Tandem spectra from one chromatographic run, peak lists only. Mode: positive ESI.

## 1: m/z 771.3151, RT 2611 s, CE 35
MZ <- c(251.2440, 411.2637, 413.0775, 591.3634, 608.7415, 609.4708, 639.2288, 641.5478, 689.6650, 717.8000, 723.2031, 727.4689, 735.3270, 739.4270, 752.1156, 753.2719, 756.9907, 759.4004)
RelativeIntensity <- c(17.0, 4.2, 2.8, 19.8, 3.2, 16.3, 3.1, 4.1, 2.9, 3.0, 11.4, 2.7, 5.9, 5.2, 9.6, 100.0, 4.9, 6.2)

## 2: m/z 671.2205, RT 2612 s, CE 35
MZ <- c(313.9540, 334.9061, 369.9728, 372.0325, 415.3676, 495.4378, 496.4144, 507.2986, 510.2891, 526.3700, 529.3622, 542.4670, 571.1804, 583.5794, 595.2444, 653.4639, 654.3350, 663.0225)
RelativeIntensity <- c(6.5, 19.7, 5.6, 10.9, 6.0, 100.0, 10.0, 5.1, 6.5, 5.6, 8.2, 6.0, 6.9, 6.9, 6.9, 42.4, 16.0, 10.3)

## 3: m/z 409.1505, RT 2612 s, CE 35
MZ <- c(229.0328, 247.0260, 390.7641, 391.3833, 400.0896)
RelativeIntensity <- c(100.0, 48.0, 3.6, 3.9, 1.6)

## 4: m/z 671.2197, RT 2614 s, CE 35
MZ <- c(311.1052, 317.1848, 333.4058, 341.0566, 347.4257, 435.3850, 463.1312, 477.0914, 495.3714, 530.5767, 534.5768, 579.4152, 591.4963, 604.6485, 624.5440, 625.2367, 652.4171, 653.3214)
RelativeIntensity <- c(7.8, 9.9, 36.4, 26.0, 11.0, 7.7, 9.6, 14.9, 100.0, 8.2, 11.5, 10.1, 8.2, 9.8, 16.8, 52.9, 16.8, 59.6)

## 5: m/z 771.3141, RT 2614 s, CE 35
MZ <- c(250.0437, 251.1167, 411.4271, 413.2137, 561.2712, 573.3494, 591.4621, 608.8043, 609.4235, 700.4020, 705.4876, 721.6132, 722.7790, 723.4031, 734.3973, 735.4073, 752.1497, 753.2203)
RelativeIntensity <- c(4.4, 36.2, 3.9, 5.8, 4.9, 4.1, 26.5, 6.5, 33.1, 4.3, 3.1, 3.8, 8.7, 13.2, 4.3, 6.2, 28.8, 100.0)

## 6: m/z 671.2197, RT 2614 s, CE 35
MZ <- c(312.2354, 315.6880, 333.4124, 337.2381, 424.3404, 495.5333, 496.5014, 509.6605, 511.5943, 546.3508, 562.3518, 568.7599, 583.4239, 599.0587, 627.7291, 628.9755, 653.0764, 653.8743)
RelativeIntensity <- c(7.3, 7.5, 6.2, 6.2, 12.7, 100.0, 15.5, 8.2, 6.6, 6.9, 5.8, 7.8, 6.9, 6.5, 9.1, 8.0, 20.8, 6.1)

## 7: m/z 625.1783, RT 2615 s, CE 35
MZ <- c(277.0782, 286.1067, 295.1600, 301.0845, 313.1310, 395.1613, 418.1806, 445.2985, 457.2098, 463.1337, 551.9809, 579.2285, 581.0621, 589.3095, 595.0113, 606.6800, 607.3310, 615.2523)
RelativeIntensity <- c(3.4, 4.6, 18.0, 100.0, 31.1, 2.3, 1.4, 2.2, 5.2, 25.9, 1.5, 1.5, 2.7, 1.9, 3.0, 5.0, 24.1, 1.5)

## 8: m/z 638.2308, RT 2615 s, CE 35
MZ <- c(211.0366, 249.0804, 272.2684, 300.2010, 319.1580, 392.8451, 405.0336, 423.2639, 441.0593, 446.0333, 458.4836, 459.1422, 465.4650, 476.1047, 506.3323, 563.8375, 619.5341, 620.2940)
RelativeIntensity <- c(100.0, 3.3, 5.7, 4.1, 35.5, 3.1, 13.3, 11.9, 38.3, 4.9, 8.0, 29.9, 3.0, 12.8, 3.5, 5.5, 10.1, 5.6)

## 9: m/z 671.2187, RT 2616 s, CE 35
MZ <- c(333.2878, 361.3362, 459.2931, 482.1266, 489.0877, 493.5425, 495.3642, 526.2648, 549.2690, 598.2477, 607.3802, 609.8502, 628.5425, 638.8249, 653.4233, 654.3089, 662.7820, 663.5696)
RelativeIntensity <- c(14.5, 3.9, 3.9, 4.6, 3.9, 3.9, 100.0, 5.8, 5.1, 6.8, 10.1, 16.6, 5.5, 4.3, 28.2, 14.6, 4.3, 5.3)

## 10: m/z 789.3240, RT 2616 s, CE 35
MZ <- c(251.1507, 269.1703, 341.2750, 394.0439, 413.2328, 499.9410, 624.5903, 627.3207, 634.2863, 656.3033, 735.5078, 741.1578, 746.3420, 752.6225, 753.3535, 757.5165, 770.6503, 771.2975)
RelativeIntensity <- c(70.8, 2.0, 6.6, 2.4, 23.4, 2.0, 2.5, 5.9, 2.1, 2.3, 5.1, 3.8, 2.2, 13.1, 30.4, 10.2, 20.3, 100.0)

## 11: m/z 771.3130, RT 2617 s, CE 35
MZ <- c(251.1587, 252.0520, 411.3230, 413.3763, 573.2303, 575.7293, 591.3409, 592.3179, 609.3380, 610.2238, 651.4902, 709.1138, 723.2518, 735.5345, 739.5926, 740.5418, 753.1913, 754.2968)
RelativeIntensity <- c(27.4, 1.9, 3.6, 2.9, 3.0, 2.1, 30.2, 4.8, 12.6, 3.9, 2.2, 2.2, 6.5, 4.9, 5.2, 3.3, 100.0, 35.1)

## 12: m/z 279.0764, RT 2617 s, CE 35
MZ <- c(119.0375, 130.9518, 160.9973, 163.0936, 188.9996, 204.9606, 207.0706, 217.0370, 233.0791, 235.0437, 251.1310, 261.0566)
RelativeIntensity <- c(1.2, 75.7, 5.3, 1.8, 92.2, 1.5, 19.8, 39.9, 12.1, 38.3, 4.2, 100.0)

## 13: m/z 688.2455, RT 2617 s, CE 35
MZ <- c(277.0451, 313.1895, 325.1433, 358.9930, 387.0858, 533.5051, 588.5729, 589.2237, 598.2404, 607.0033, 613.7636, 625.2578, 653.2599, 669.4145, 670.3141, 670.9782, 671.6502, 678.4807)
RelativeIntensity <- c(15.4, 15.8, 7.2, 39.6, 8.2, 7.3, 8.2, 12.0, 8.5, 16.0, 7.5, 100.0, 10.5, 21.1, 33.0, 17.4, 9.5, 8.3)

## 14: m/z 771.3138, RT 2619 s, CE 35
MZ <- c(251.2109, 411.2715, 413.1495, 561.3503, 562.2302, 563.6578, 573.4505, 591.5100, 592.4266, 609.3793, 610.4161, 712.5404, 723.1782, 724.2560, 735.5324, 753.2508, 754.3317, 760.0996)
RelativeIntensity <- c(38.2, 3.4, 8.2, 7.7, 2.8, 3.1, 4.0, 20.2, 10.0, 15.1, 10.0, 4.0, 12.8, 4.4, 7.7, 100.0, 41.3, 3.0)

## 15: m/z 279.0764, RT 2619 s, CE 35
MZ <- c(119.0251, 130.9222, 161.0526, 163.0243, 189.0994, 205.0205, 207.1331, 217.0198, 233.1007, 235.1143, 251.1050, 261.0463)
RelativeIntensity <- c(1.3, 79.7, 4.3, 2.1, 93.7, 1.1, 21.7, 40.7, 11.9, 34.2, 3.6, 100.0)

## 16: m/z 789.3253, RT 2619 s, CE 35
MZ <- c(250.0165, 251.1461, 267.9903, 341.0797, 413.2764, 594.9203, 609.3447, 636.2867, 644.7336, 685.1223, 735.7252, 745.7241, 753.1655, 756.1650, 757.6475, 770.6635, 771.3867, 772.6494)
RelativeIntensity <- c(5.2, 88.9, 3.3, 3.6, 34.0, 4.6, 7.7, 3.3, 3.3, 4.7, 7.8, 3.8, 31.9, 3.3, 4.0, 45.4, 100.0, 3.5)

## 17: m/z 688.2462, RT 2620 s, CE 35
MZ <- c(277.1154, 313.2384, 526.0490, 531.0328, 539.6500, 553.3384, 592.2043, 599.3980, 624.6349, 625.4453, 626.3865, 628.3975, 635.1966, 657.1971, 669.0256, 670.4764, 671.4277, 678.8546)
RelativeIntensity <- c(8.8, 20.9, 9.2, 10.7, 8.3, 7.8, 8.1, 7.9, 25.0, 88.5, 29.2, 8.7, 9.7, 12.8, 22.7, 100.0, 9.2, 17.0)

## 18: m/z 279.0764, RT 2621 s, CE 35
MZ <- c(119.0284, 131.0374, 161.0540, 163.0165, 189.0541, 207.1190, 217.0240, 233.0689, 235.1464, 251.1348, 261.0266)
RelativeIntensity <- c(1.1, 80.3, 4.1, 1.9, 93.8, 19.8, 41.3, 10.4, 34.1, 2.8, 100.0)

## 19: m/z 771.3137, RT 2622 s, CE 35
MZ <- c(251.1683, 252.2472, 397.0540, 504.8434, 561.4417, 591.3481, 592.5956, 609.3571, 610.2336, 722.8757, 724.0278, 735.6266, 736.3370, 739.6125, 741.1584, 752.6691, 753.2868, 754.2038)
RelativeIntensity <- c(47.5, 4.9, 3.8, 3.4, 11.1, 19.8, 10.3, 31.1, 9.0, 26.7, 8.1, 4.9, 9.1, 4.3, 6.0, 7.0, 100.0, 46.0)

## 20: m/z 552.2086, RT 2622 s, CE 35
MZ <- c(207.1753, 251.1811, 302.9642, 325.2532, 339.3854, 343.0347, 355.1179, 373.0171, 459.6802, 477.1924, 486.2444, 487.9706, 533.2882, 534.2155, 535.5739, 540.0464, 542.7985, 543.4523)
RelativeIntensity <- c(5.3, 9.7, 4.7, 12.2, 5.0, 54.0, 35.8, 100.0, 5.1, 5.1, 7.9, 4.7, 16.1, 11.7, 7.4, 4.8, 7.0, 8.1)

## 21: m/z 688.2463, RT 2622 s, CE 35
MZ <- c(219.1421, 277.1582, 312.9744, 371.3120, 386.9785, 416.4907, 524.8029, 525.6506, 600.0139, 606.8505, 622.7499, 624.8613, 625.5063, 626.5075, 634.9238, 669.5465, 670.4772, 673.4008)
RelativeIntensity <- c(8.8, 15.5, 22.0, 10.9, 12.2, 10.9, 18.3, 17.5, 8.8, 12.1, 20.7, 23.2, 100.0, 38.4, 15.4, 39.4, 80.5, 12.3)

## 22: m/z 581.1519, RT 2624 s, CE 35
MZ <- c(287.1260, 449.0743, 563.3275)
RelativeIntensity <- c(100.0, 27.1, 1.4)

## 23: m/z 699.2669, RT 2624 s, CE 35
MZ <- c(253.2254, 309.1014, 321.2969, 334.8970, 488.9948, 501.4978, 519.4007, 523.3601, 537.0650, 557.2477, 565.3900, 567.3461, 645.5469, 649.3607, 655.3158, 663.2170, 680.3128, 681.4427)
RelativeIntensity <- c(18.7, 89.6, 41.2, 23.4, 25.9, 18.3, 17.3, 31.6, 45.7, 18.3, 35.9, 20.1, 26.3, 22.2, 59.3, 47.2, 100.0, 81.0)

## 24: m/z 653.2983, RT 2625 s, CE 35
MZ <- c(203.0688, 221.0530, 235.1784, 251.1333, 253.2701, 323.2773, 341.2125, 359.1324, 491.1855, 502.4656, 521.1024, 555.0283, 607.2975, 635.1190, 635.7224, 636.7311)
RelativeIntensity <- c(4.4, 5.6, 5.4, 1.2, 3.7, 1.5, 12.9, 12.7, 1.4, 1.5, 100.0, 1.5, 5.1, 13.5, 1.7, 2.0)

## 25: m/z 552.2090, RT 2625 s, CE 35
MZ <- c(207.1402, 251.1817, 337.3378, 343.1307, 355.2500, 371.0584, 372.9818, 389.2517, 477.1551, 478.5564, 479.2578, 486.2399, 487.4914, 533.3941, 534.3510, 535.3303, 542.4418, 543.3067)
RelativeIntensity <- c(6.2, 20.7, 8.2, 43.8, 30.9, 8.6, 100.0, 5.4, 6.8, 5.5, 8.2, 8.9, 7.9, 29.1, 5.5, 6.2, 23.1, 7.3)

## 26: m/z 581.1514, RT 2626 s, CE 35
MZ <- c(287.0712, 419.2152, 449.0628, 563.2371)
RelativeIntensity <- c(100.0, 1.3, 28.9, 2.4)

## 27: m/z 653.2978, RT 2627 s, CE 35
MZ <- c(203.0733, 220.9802, 235.1356, 253.1454, 341.1965, 359.1998, 459.3418, 521.1760, 534.0091, 588.2430, 607.0762, 634.6447, 635.2709)
RelativeIntensity <- c(1.4, 3.4, 3.5, 1.8, 6.8, 11.3, 1.1, 100.0, 1.4, 2.0, 1.8, 3.2, 12.6)

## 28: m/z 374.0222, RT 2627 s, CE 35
MZ <- c(131.0520, 245.1742, 309.3428, 329.2901, 333.0236, 343.1639, 350.3344, 350.9471, 355.2282, 356.2714, 364.2025)
RelativeIntensity <- c(1.4, 1.8, 1.5, 1.2, 100.0, 1.7, 2.5, 4.7, 13.3, 1.5, 2.3)

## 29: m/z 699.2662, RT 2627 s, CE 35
MZ <- c(309.1782, 315.2187, 321.2859, 365.1079, 451.3788, 470.8372, 501.1495, 531.2789, 537.1924, 566.1152, 649.5450, 655.2734, 656.7482, 667.6319, 680.2345, 681.3542, 687.1895, 689.7192)
RelativeIntensity <- c(62.5, 9.8, 10.7, 11.0, 8.4, 25.5, 9.4, 9.9, 8.4, 13.3, 13.3, 56.9, 19.4, 18.7, 100.0, 90.1, 10.7, 11.1)

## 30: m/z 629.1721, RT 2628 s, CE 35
MZ <- c(376.0354, 393.0967, 449.3585, 466.4247, 494.8925, 499.0860, 508.3198, 522.7597, 523.4031, 531.1829, 543.2358, 551.2955, 556.5015, 563.2182, 564.1622, 585.4727, 610.4191, 611.2538)
RelativeIntensity <- c(8.8, 10.8, 11.9, 16.2, 20.6, 20.2, 10.1, 9.4, 12.1, 13.6, 12.1, 10.0, 9.5, 23.7, 22.0, 11.4, 19.7, 100.0)

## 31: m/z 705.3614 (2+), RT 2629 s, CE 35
MZ <- c(345.0952, 653.2811, 657.8813, 658.6167, 666.8501, 667.6171, 696.6395, 811.4547, 829.4868, 951.5976, 958.4976, 959.5331, 960.5676, 1065.7209, 1088.6622, 1089.5632, 1090.6404, 1219.7352)
RelativeIntensity <- c(7.9, 13.3, 21.6, 48.1, 40.6, 100.0, 12.6, 8.1, 15.3, 15.5, 9.2, 19.8, 8.5, 9.7, 15.9, 30.2, 11.5, 8.5)

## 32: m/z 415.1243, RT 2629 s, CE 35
MZ <- c(150.9709, 181.1129, 193.1536, 229.0320, 247.0327, 253.1415, 265.1229, 283.0480, 343.3142, 351.2266, 353.2590, 369.3032, 371.2403, 373.9411, 379.1645, 396.1915, 397.2670, 405.9946)
RelativeIntensity <- c(4.6, 2.6, 1.6, 5.4, 100.0, 2.5, 20.0, 25.4, 5.4, 1.9, 1.9, 2.6, 8.0, 3.2, 18.3, 3.7, 67.2, 2.5)

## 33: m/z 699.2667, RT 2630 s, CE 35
MZ <- c(309.2383, 311.1661, 347.1555, 407.4217, 451.1999, 489.2358, 507.1460, 537.2386, 567.4078, 611.2463, 613.3165, 651.6329, 655.3812, 662.4083, 666.4998, 680.4949, 681.4038, 689.2330)
RelativeIntensity <- c(36.5, 15.6, 9.9, 8.1, 13.0, 13.1, 9.5, 17.5, 19.3, 34.6, 16.6, 8.1, 100.0, 14.9, 13.4, 65.8, 63.3, 8.2)

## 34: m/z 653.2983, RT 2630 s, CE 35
MZ <- c(220.9671, 235.2394, 248.9937, 253.2007, 317.2056, 341.2204, 359.1981, 475.1230, 491.3943, 521.0778, 558.8310, 591.2812, 607.1782, 609.5405, 631.8648, 635.1670, 640.8525, 643.8520)
RelativeIntensity <- c(2.8, 5.0, 2.5, 2.6, 2.8, 8.5, 17.9, 2.7, 4.8, 100.0, 3.3, 2.4, 6.3, 2.6, 4.7, 22.9, 3.2, 3.2)

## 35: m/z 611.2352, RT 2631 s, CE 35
MZ <- c(287.0125, 332.9925, 369.2836, 453.2181, 463.1478, 464.1703, 480.2457, 481.0455, 520.9077, 539.1425, 545.0606, 549.1905, 567.0155, 574.9644, 580.2170, 581.3614, 592.9906, 602.7183)
RelativeIntensity <- c(20.3, 28.6, 12.7, 10.2, 16.8, 28.7, 17.9, 28.6, 10.9, 62.6, 9.8, 15.1, 20.3, 21.0, 17.8, 21.6, 100.0, 10.0)

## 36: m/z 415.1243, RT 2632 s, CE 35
MZ <- c(150.8909, 181.0082, 211.1714, 229.0758, 247.0434, 252.9734, 265.0369, 283.0506, 327.3029, 343.2065, 349.1014, 355.2386, 369.3193, 371.2798, 374.1841, 379.0298, 397.1111, 405.1592)
RelativeIntensity <- c(4.7, 2.1, 3.5, 7.2, 100.0, 3.8, 21.2, 18.1, 2.1, 3.9, 1.8, 1.6, 3.4, 6.3, 2.7, 16.3, 69.8, 1.8)

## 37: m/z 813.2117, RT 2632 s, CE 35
MZ <- c(271.1292, 403.2114, 433.2078, 475.3151, 519.1546, 547.3092, 565.0217, 609.3426, 627.3321, 645.2552, 647.3400, 651.1995, 663.2197, 681.2272, 767.5435, 777.2943, 795.1718)
RelativeIntensity <- c(36.2, 4.5, 4.6, 1.4, 100.0, 1.2, 2.1, 1.5, 1.6, 4.3, 5.0, 69.5, 9.9, 8.2, 1.0, 2.4, 14.5)

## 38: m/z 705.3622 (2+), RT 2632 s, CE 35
MZ <- c(345.1578, 653.6768, 657.8712, 658.6570, 666.8774, 667.6375, 687.2689, 695.7625, 696.7700, 811.6212, 829.4265, 951.5142, 958.7244, 959.5521, 1088.6218, 1089.5944, 1090.6843, 1219.6024)
RelativeIntensity <- c(10.9, 15.4, 16.4, 61.2, 45.8, 100.0, 13.8, 10.6, 9.9, 9.8, 16.1, 16.4, 9.0, 21.1, 8.2, 29.5, 11.1, 11.6)

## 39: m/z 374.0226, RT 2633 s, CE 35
MZ <- c(245.3080, 293.3090, 333.0109, 349.8542, 350.7654, 355.2939, 357.3123, 364.2811)
RelativeIntensity <- c(1.0, 1.0, 100.0, 1.0, 7.9, 5.5, 2.0, 1.7)

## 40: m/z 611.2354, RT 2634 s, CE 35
MZ <- c(287.0602, 327.1474, 333.1592, 345.1061, 369.1982, 435.3005, 453.2435, 463.7936, 467.2294, 481.0675, 521.1511, 539.2598, 556.4942, 575.0018, 580.2853, 581.2960, 592.9845, 602.1815)
RelativeIntensity <- c(8.9, 16.0, 19.8, 12.8, 14.4, 12.5, 10.4, 8.9, 8.9, 10.2, 13.2, 42.9, 11.5, 18.6, 13.9, 11.7, 100.0, 9.4)

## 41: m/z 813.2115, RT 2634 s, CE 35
MZ <- c(271.1370, 403.2991, 415.2529, 433.1306, 501.4013, 519.1613, 565.4593, 609.1544, 627.4025, 645.1524, 647.2177, 651.2617, 663.2318, 681.2989, 777.2511, 795.3389)
RelativeIntensity <- c(39.4, 4.4, 1.2, 2.5, 1.6, 100.0, 2.0, 1.1, 1.4, 3.5, 2.0, 71.4, 6.7, 5.1, 3.0, 12.1)

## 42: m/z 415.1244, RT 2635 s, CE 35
MZ <- c(150.9843, 181.0390, 211.0697, 229.0202, 247.0615, 253.1360, 265.0611, 283.0950, 293.0140, 325.1836, 343.2181, 349.1754, 368.4489, 369.1005, 371.3126, 374.1565, 379.0866, 397.2360)
RelativeIntensity <- c(5.9, 4.5, 4.9, 5.2, 100.0, 3.3, 15.1, 15.2, 2.7, 1.8, 4.2, 3.8, 1.9, 2.1, 4.4, 2.0, 20.6, 58.6)

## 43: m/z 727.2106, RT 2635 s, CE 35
MZ <- c(271.0466, 272.1217, 273.3011, 311.1139, 377.1922, 433.1794, 462.9937, 479.2519, 550.2513, 551.3450, 565.1999, 579.2711, 593.2184, 595.3107, 663.6245, 679.1029, 708.2225, 709.3032)
RelativeIntensity <- c(90.1, 30.1, 12.2, 20.0, 11.7, 72.4, 18.5, 13.0, 19.3, 11.6, 100.0, 20.8, 10.8, 42.7, 17.3, 11.9, 37.9, 25.0)

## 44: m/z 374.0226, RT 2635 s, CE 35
MZ <- c(308.7477, 333.0728, 350.0815, 350.7655, 355.2555, 356.2242, 357.2600, 365.0736)
RelativeIntensity <- c(1.6, 100.0, 3.0, 8.5, 4.5, 2.1, 1.1, 1.8)

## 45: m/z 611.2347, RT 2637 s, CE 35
MZ <- c(333.0878, 345.1105, 369.2062, 435.2686, 449.1570, 453.2565, 462.9967, 464.0851, 481.0363, 495.3137, 520.8366, 539.1804, 556.6761, 575.0740, 580.2783, 581.3653, 592.6052, 593.2812)
RelativeIntensity <- c(29.5, 24.2, 14.4, 26.5, 24.8, 29.0, 21.6, 12.7, 32.7, 17.6, 23.8, 51.2, 29.5, 18.0, 19.5, 43.3, 37.8, 100.0)

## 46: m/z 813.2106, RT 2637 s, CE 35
MZ <- c(271.1434, 313.1808, 403.2198, 433.0176, 475.2307, 501.1010, 519.1084, 561.0652, 564.8200, 627.3721, 633.4088, 645.2448, 647.2820, 651.2368, 663.2236, 681.2040, 777.1815, 795.1785)
RelativeIntensity <- c(51.2, 2.9, 5.0, 4.3, 1.1, 1.5, 100.0, 2.0, 1.4, 1.3, 1.1, 2.8, 1.6, 75.1, 4.6, 4.4, 1.3, 9.0)

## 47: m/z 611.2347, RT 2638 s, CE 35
MZ <- c(332.9906, 333.9532, 337.2711, 355.1628, 370.1074, 387.1259, 393.1855, 417.4274, 481.3098, 508.6998, 525.0666, 540.0952, 547.5337, 566.1414, 575.9783, 580.4430, 593.4303, 594.1227)
RelativeIntensity <- c(55.6, 25.4, 24.0, 23.4, 36.4, 27.7, 32.6, 19.8, 15.5, 22.8, 38.6, 100.0, 26.6, 15.5, 25.6, 14.4, 21.8, 95.7)

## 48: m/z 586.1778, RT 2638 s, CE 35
MZ <- c(336.9241, 374.9640, 405.3845, 423.2730, 446.1478, 455.2860, 491.3695, 496.6596, 512.7260, 516.2865, 520.4503, 541.3175, 545.1821, 563.1659, 567.2719, 568.2703, 574.6686, 576.7145)
RelativeIntensity <- c(19.8, 19.7, 20.4, 24.9, 55.5, 47.4, 19.0, 19.0, 62.9, 31.0, 27.1, 24.5, 67.3, 19.8, 100.0, 98.7, 20.0, 63.6)

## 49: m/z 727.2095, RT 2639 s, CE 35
MZ <- c(271.1675, 272.1304, 285.9425, 319.3542, 433.2261, 463.3148, 465.2492, 549.9022, 551.2285, 565.2507, 579.2563, 594.2167, 595.2745, 596.4451, 608.1550, 682.5025, 708.4122, 709.3431)
RelativeIntensity <- c(100.0, 31.3, 11.3, 9.1, 36.0, 11.8, 13.4, 10.0, 8.3, 77.6, 9.9, 15.8, 26.4, 10.1, 7.2, 8.4, 11.8, 7.0)

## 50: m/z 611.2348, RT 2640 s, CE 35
MZ <- c(287.2301, 334.2123, 412.3867, 417.2910, 449.0883, 465.7678, 473.3657, 482.1717, 488.2275, 522.1589, 540.1832, 550.1074, 557.2748, 558.5095, 566.9203, 568.0207, 593.9565, 602.7776)
RelativeIntensity <- c(27.3, 21.7, 16.4, 13.2, 13.2, 15.3, 17.6, 14.0, 18.8, 14.3, 45.3, 17.2, 26.3, 17.7, 14.8, 66.6, 100.0, 29.5)

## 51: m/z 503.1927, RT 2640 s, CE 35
MZ <- c(175.2044, 290.9448, 311.2775, 323.1054, 341.1758, 351.1971, 363.2339, 368.9777, 400.4921, 415.3223, 459.2256, 467.2296, 471.0901, 473.2191, 475.2372, 484.2784, 485.3296, 496.7576)
RelativeIntensity <- c(4.6, 8.3, 29.5, 41.1, 23.4, 4.6, 3.9, 3.6, 6.0, 6.8, 3.6, 7.2, 3.6, 4.9, 3.6, 28.0, 100.0, 5.6)

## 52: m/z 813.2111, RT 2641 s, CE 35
MZ <- c(271.1383, 272.2390, 403.1707, 433.2435, 519.1171, 520.1427, 565.2694, 627.3891, 645.2760, 651.1320, 652.2267, 663.2061, 681.1924, 682.2807, 777.2199, 795.1300, 796.3398, 804.6137)
RelativeIntensity <- c(41.7, 6.3, 2.8, 3.8, 100.0, 23.1, 1.8, 1.6, 1.9, 71.7, 24.9, 4.7, 5.2, 2.2, 1.5, 6.3, 3.2, 1.1)

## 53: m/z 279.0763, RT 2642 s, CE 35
MZ <- c(131.0494, 161.0879, 162.9904, 189.0095, 205.0037, 207.1111, 217.0162, 233.0737, 235.1437, 251.1702, 261.0394)
RelativeIntensity <- c(79.7, 4.3, 1.5, 94.3, 1.1, 21.5, 43.5, 11.7, 35.9, 2.4, 100.0)

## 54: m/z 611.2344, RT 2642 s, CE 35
MZ <- c(319.1563, 325.2259, 346.0902, 351.2635, 357.0583, 454.2447, 465.2121, 517.1943, 521.9121, 537.7155, 539.9160, 546.4354, 573.1693, 575.5765, 581.4266, 582.3288, 593.5165, 603.1483)
RelativeIntensity <- c(29.9, 33.4, 31.7, 28.5, 47.2, 33.4, 26.7, 32.0, 39.5, 50.7, 44.3, 30.2, 25.1, 46.6, 46.5, 27.0, 100.0, 73.8)

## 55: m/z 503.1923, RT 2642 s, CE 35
MZ <- c(217.2157, 305.1551, 311.2160, 323.2568, 329.3148, 329.9351, 341.0852, 363.2009, 371.3501, 380.9804, 383.6979, 441.0178, 458.3805, 459.2895, 467.1852, 478.8263, 484.3327, 485.2239)
RelativeIntensity <- c(4.9, 5.6, 29.2, 57.5, 5.1, 5.9, 17.1, 8.6, 7.4, 7.7, 4.3, 4.3, 6.5, 8.9, 9.7, 8.5, 18.1, 100.0)

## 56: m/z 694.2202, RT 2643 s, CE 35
MZ <- c(205.0035, 212.8970, 231.0608, 247.0750, 249.0544, 271.2027, 273.1019, 289.1378, 339.0447, 357.0477, 375.1738, 393.0508, 425.1567, 443.1463, 461.0615, 479.0538, 496.8394, 675.4644)
RelativeIntensity <- c(6.3, 11.6, 21.5, 26.9, 6.9, 6.6, 9.4, 22.9, 29.7, 14.1, 10.2, 8.7, 14.9, 29.7, 100.0, 56.8, 5.8, 9.1)

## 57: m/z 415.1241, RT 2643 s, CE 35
MZ <- c(144.8961, 151.0491, 168.9735, 192.9913, 211.0639, 230.9745, 235.0562, 246.8595, 248.1730, 259.0974, 277.0677, 321.0780, 343.0218, 363.0281, 372.4376, 381.1974, 399.1155, 407.9453)
RelativeIntensity <- c(1.7, 6.3, 100.0, 12.4, 16.3, 2.0, 11.3, 1.4, 1.7, 4.5, 13.4, 1.4, 1.2, 4.0, 1.4, 9.5, 24.5, 2.7)

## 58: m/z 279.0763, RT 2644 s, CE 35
MZ <- c(119.0419, 130.9352, 161.0687, 163.0083, 189.0238, 206.9923, 217.0903, 232.9815, 235.0482, 251.1293, 261.0823)
RelativeIntensity <- c(1.2, 82.1, 4.5, 1.8, 93.4, 22.1, 38.9, 10.8, 33.3, 3.2, 100.0)

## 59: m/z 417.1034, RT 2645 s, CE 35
MZ <- c(122.9866, 127.0565, 145.0690, 150.9669, 168.9956, 193.0544, 211.0684, 213.0528, 217.1253, 231.0199, 235.1022, 247.0132, 259.0790, 277.1555, 363.0713, 381.0927, 398.4327, 399.1559)
RelativeIntensity <- c(1.9, 2.5, 1.5, 8.0, 100.0, 9.8, 15.5, 1.1, 1.6, 1.9, 11.1, 1.5, 1.7, 12.6, 3.3, 9.0, 5.2, 21.2)

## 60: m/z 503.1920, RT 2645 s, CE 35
MZ <- c(241.2467, 255.2038, 291.1305, 311.0707, 323.2267, 341.2628, 363.4431, 369.3011, 371.3065, 372.9685, 438.9557, 442.8446, 459.2857, 467.3527, 479.4696, 484.5173, 485.3664, 494.4537)
RelativeIntensity <- c(10.3, 8.8, 10.2, 31.3, 84.1, 34.9, 13.0, 13.0, 14.0, 28.0, 9.2, 7.4, 21.3, 16.8, 15.1, 29.6, 100.0, 14.3)

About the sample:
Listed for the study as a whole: Petroselinum crispum, blank sample
MS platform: LTQ-FT (Thermo Fisher Scientific)
This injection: treatment: cultivation shelf grown, 15N labeled; organism: Petroselinum crispum; cultivar: Paramount; tissue: root
Dataset: LC-MS analysis of parsley
Accession: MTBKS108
